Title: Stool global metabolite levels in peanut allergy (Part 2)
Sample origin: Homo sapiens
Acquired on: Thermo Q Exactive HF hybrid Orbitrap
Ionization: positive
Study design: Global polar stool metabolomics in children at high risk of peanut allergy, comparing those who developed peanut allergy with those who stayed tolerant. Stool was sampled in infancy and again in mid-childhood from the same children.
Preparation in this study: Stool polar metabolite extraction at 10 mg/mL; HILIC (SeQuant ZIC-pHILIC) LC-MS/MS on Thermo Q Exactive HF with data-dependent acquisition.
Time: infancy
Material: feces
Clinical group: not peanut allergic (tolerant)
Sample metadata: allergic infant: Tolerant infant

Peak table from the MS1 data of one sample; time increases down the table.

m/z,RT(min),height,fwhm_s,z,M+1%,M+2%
238.0932,11.50,1.3e5,14,-,-,-
196.0817,11.50,1.3e5,16,-,-,-
227.0740,11.52,2.0e5,14,-,-,-
269.1118,11.52,1.8e5,16,-,-,-
214.0706,11.52,1.8e5,24,-,-,-
180.0329,11.52,1.6e5,10,-,-,-
184.1083,11.52,1.3e5,16,-,-,-
225.0890,11.55,2.1e5,17,-,-,-
224.3222,11.55,1.7e5,7,-,-,-
180.1022,11.55,1.6e5,11,-,-,-
225.9292,11.55,1.5e5,10,-,-,-
189.1705,11.55,1.4e5,12,-,-,-
80.0631,11.55,1.4e5,28,-,-,-
144.1332,11.55,1.4e5,12,-,-,-
160.1085,11.55,1.2e5,16,-,-,-
449.2369,11.58,5.4e5,10,1,25,-
267.0963,11.58,3.9e5,16,-,-,-
210.0979,11.58,2.9e5,14,-,-,-
169.1338,11.58,2.7e5,21,-,-,-
171.1134,11.58,2.3e5,23,-,-,-
136.5897,11.58,2.0e5,10,-,-,-
169.0978,11.58,2.0e5,17,-,-,-
270.1017,11.58,1.8e5,16,-,-,-
214.0830,11.58,1.7e5,7,-,-,-
172.0976,11.58,1.4e5,17,-,-,-
126.0920,11.58,1.1e5,16,-,-,-
139.0183,11.60,6.0e5,16,-,-,-
132.1023,11.60,5.0e5,11,-,-,-
171.1497,11.60,3.5e5,24,-,-,-
449.2422,11.60,3.1e5,11,1,43,-
213.0989,11.60,2.9e5,42,-,-,-
318.1275,11.60,1.8e5,20,-,-,-
244.1668,11.60,1.8e5,14,-,-,-
152.0806,11.60,1.7e5,5,-,-,-
337.1404,11.60,1.5e5,14,-,-,-
173.0927,11.60,1.3e5,7,-,-,-
225.1860,11.62,5.6e5,8,1,20,-
96.0448,11.62,2.1e5,19,-,-,-
270.0990,11.62,2.1e5,13,-,-,-
146.9808,11.62,1.8e5,20,-,-,-
